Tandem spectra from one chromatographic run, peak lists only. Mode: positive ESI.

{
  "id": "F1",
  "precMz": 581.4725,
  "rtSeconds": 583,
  "mz": [262.2491,263.2524,280.2584,544.5124,562.5085,563.5161,564.5164,578.5036,579.4803,581.4726],
  "y": [26,6,8,4,23,12,6,4,5,100]
}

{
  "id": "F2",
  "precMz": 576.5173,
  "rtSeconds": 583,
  "mz": [127.1176,227.1300,227.1998,228.2049,262.2511,337.1015,533.2692,559.4877,562.5084,574.4386],
  "y": [3,4,100,20,4,4,6,11,9,5]
}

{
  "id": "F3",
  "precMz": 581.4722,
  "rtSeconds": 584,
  "mz": [227.1976,229.2031,262.2287,262.2533,263.2461,280.2639,562.4662,562.5109,563.5105,581.4721],
  "y": [3,3,5,12,6,6,7,10,5,100]
}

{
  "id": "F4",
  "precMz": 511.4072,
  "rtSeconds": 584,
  "mz": [95.0450,166.0963,226.2152,227.1158,233.7723,241.1492,282.2843,283.2447,310.0957,511.4078],
  "y": [22,17,20,15,17,16,27,17,12,100]
}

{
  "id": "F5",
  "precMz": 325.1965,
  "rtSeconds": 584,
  "mz": [137.0232,151.1288,155.0981,251.1088,269.1326,284.8978,323.1853],
  "y": [92,21,62,60,100,49,67]
}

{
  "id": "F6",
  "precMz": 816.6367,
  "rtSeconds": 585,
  "mz": [245.2007,262.2516,263.2412,280.2624,619.5933,636.4940,636.5869,654.6035,655.5972,813.6045],
  "y": [13,20,14,25,12,11,24,100,50,15]
}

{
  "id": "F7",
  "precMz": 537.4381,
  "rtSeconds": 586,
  "mz": [175.1116,193.1187,228.1735,319.7961,336.7813,480.3414,507.7897,518.4617,535.3920,537.4422],
  "y": [5,7,6,7,6,9,5,6,6,100]
}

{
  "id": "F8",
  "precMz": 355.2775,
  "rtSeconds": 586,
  "mz": [353.1208,353.2705,355.2772],
  "y": [12,3,100]
}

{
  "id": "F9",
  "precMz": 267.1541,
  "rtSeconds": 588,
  "mz": [165.0986,195.1246,215.1352,249.1466],
  "y": [78,57,100,30]
}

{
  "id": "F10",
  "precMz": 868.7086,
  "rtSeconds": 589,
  "mz": [127.1153,233.2138,255.1624,255.2285,256.2378,445.2071,690.6480,708.6328,853.5711,868.7081],
  "y": [10,9,11,100,46,8,8,9,8,60]
}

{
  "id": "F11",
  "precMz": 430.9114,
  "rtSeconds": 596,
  "mz": [90.9765,115.0880,158.9651,226.8550,226.9529,227.9452,238.8882,294.9237,365.1244,429.0836],
  "y": [10,8,32,10,100,18,11,10,10,11]
}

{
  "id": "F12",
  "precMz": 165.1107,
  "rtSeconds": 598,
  "mz": [84.9589,87.9570,120.9619,143.9535,143.9861,144.0005,153.9538,161.9679,162.0060,165.1127],
  "y": [67,12,12,15,19,28,12,21,100,49]
}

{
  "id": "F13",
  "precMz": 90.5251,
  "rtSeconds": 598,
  "mz": [87.0054,87.4691,87.4946,88.4986],
  "y": [100,5,21,29]
}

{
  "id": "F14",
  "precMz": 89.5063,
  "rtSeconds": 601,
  "mz": [75.0060,87.0026],
  "y": [2,100]
}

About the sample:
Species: Homo sapiens
Instrument: maXis
Study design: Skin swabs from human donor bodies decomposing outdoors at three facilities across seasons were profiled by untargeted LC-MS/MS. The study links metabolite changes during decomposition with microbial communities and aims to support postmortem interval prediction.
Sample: method: reverse phase C18, positive ESI, maXis II; material: skin swab; extract: 80% methanol; clinical group: deceased; treatment: decomposition of donor body outdoors
Title: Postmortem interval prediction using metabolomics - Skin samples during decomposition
